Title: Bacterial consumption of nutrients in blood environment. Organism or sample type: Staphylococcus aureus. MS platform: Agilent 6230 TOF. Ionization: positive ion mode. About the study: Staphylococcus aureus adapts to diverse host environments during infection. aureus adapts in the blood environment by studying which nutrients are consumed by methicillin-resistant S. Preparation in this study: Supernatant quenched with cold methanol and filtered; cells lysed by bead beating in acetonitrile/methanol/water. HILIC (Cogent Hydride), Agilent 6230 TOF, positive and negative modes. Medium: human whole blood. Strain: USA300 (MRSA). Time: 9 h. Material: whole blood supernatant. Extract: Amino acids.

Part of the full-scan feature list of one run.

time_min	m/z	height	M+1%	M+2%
2.54	438.301	2.3e4	30	-
2.54	531.392	1.7e4	-	-
2.54	256.268	1.5e4	-	-
2.54	194.053	7.0e3	-	-
2.56	597.291	3.3e4	37	-
2.56	280.265	1.3e4	-	-
2.56	520.434	9.5e3	-	-
2.56	518.348	8.9e3	-	-
2.56	235.149	8.7e3	-	-
2.56	468.246	7.1e3	-	-
2.56	460.312	7.0e3	-	-
2.57	349.172	2.3e4	-	-
2.57	578.391	1.0e4	-	-
2.57	619.272	1.0e4	-	-
2.57	55.051	9.4e3	-	-
2.57	181.108	9.4e3	-	-
2.57	174.142	9.0e3	-	-
2.57	388.255	7.0e3	-	-
2.57	152.074	6.9e3	-	-
2.57	151.117	6.8e3	-	-
2.57	441.244	6.6e3	-	-
2.59	384.351	3.3e4	-	-
2.59	305.165	3.0e4	17	-
2.59	173.070	1.7e4	-	-
2.59	589.474	1.2e4	-	-
2.59	159.111	1.0e4	-	-
2.59	115.088	9.9e3	-	-
2.59	497.300	7.3e3	-	-
2.59	698.788	6.6e3	87	-
2.61	571.275	3.0e4	34	-
2.61	496.307	1.8e4	-	-
2.61	593.262	1.4e4	-	-
2.61	226.181	1.4e4	-	-
2.61	365.167	1.3e4	-	-
2.61	718.352	1.1e4	-	-
2.61	520.342	1.1e4	-	-
2.61	603.233	1.1e4	-	-
2.61	385.348	1.1e4	-	-
2.61	70.065	1.1e4	-	-
2.61	173.124	1.0e4	-	-
2.61	381.200	9.4e3	-	-
2.61	664.449	9.1e3	-	-
2.61	476.319	9.0e3	-	-
2.61	295.213	8.9e3	-	-
2.61	400.134	7.6e3	-	-
2.62	73.068	2.8e4	-	-
2.62	226.121	2.3e4	-	-
2.62	202.086	2.0e4	-	-
2.62	503.307	1.6e4	-	-
2.62	231.119	7.0e3	-	-
2.62	753.381	6.7e3	-	-
2.64	200.103	3.0e4	-	-
2.64	230.117	2.2e4	-	-
2.64	501.371	7.4e3	-	-
2.66	137.052	2.5e4	-	-
2.66	369.255	9.0e3	-	-
2.66	483.405	8.7e3	-	-
2.66	441.238	7.5e3	-	-
2.66	230.174	7.2e3	-	-
2.66	260.171	7.0e3	-	-
2.67	83.060	2.8e4	-	-
2.67	228.200	2.1e4	-	-
2.67	540.230	8.8e3	-	-
2.67	400.139	6.8e3	-	-
2.67	490.327	6.7e3	-	-
2.69	120.047	1.1e4	-	-
2.69	474.110	7.6e3	-	-
2.69	880.284	7.0e3	-	-
2.71	224.001	3.2e4	-	-
2.71	300.267	1.8e4	-	-
2.71	349.158	1.4e4	-	-
2.71	356.326	1.3e4	-	-
2.71	190.091	8.9e3	-	-
2.72	379.199	1.8e4	-	-
2.72	186.064	1.7e4	-	-
2.72	225.096	1.2e4	-	-
2.72	450.412	9.7e3	-	-
2.72	195.122	8.9e3	-	-
2.72	434.253	6.8e3	-	-
2.74	376.056	3.3e4	-	-
2.74	398.037	2.3e4	-	-
2.74	523.051	2.3e4	-	-
2.74	773.080	2.0e4	-	-
2.74	501.070	2.0e4	-	-
2.74	342.335	1.3e4	-	-
2.74	626.084	1.2e4	-	-
2.74	746.041	1.2e4	-	-
2.74	245.119	1.1e4	-	-
2.74	163.979	1.1e4	-	-
2.74	468.390	1.1e4	-	-
2.74	496.013	9.8e3	-	-
2.74	474.031	9.4e3	-	-
2.74	408.354	9.3e3	-	-
2.76	466.335	3.8e4	30	-
2.76	148.005	2.8e4	-	-
2.76	273.022	1.5e4	-	-
2.76	370.999	1.2e4	-	-
2.76	143.050	1.1e4	-	-
2.76	245.984	7.4e3	-	-
2.77	189.034	1.5e4	-	-
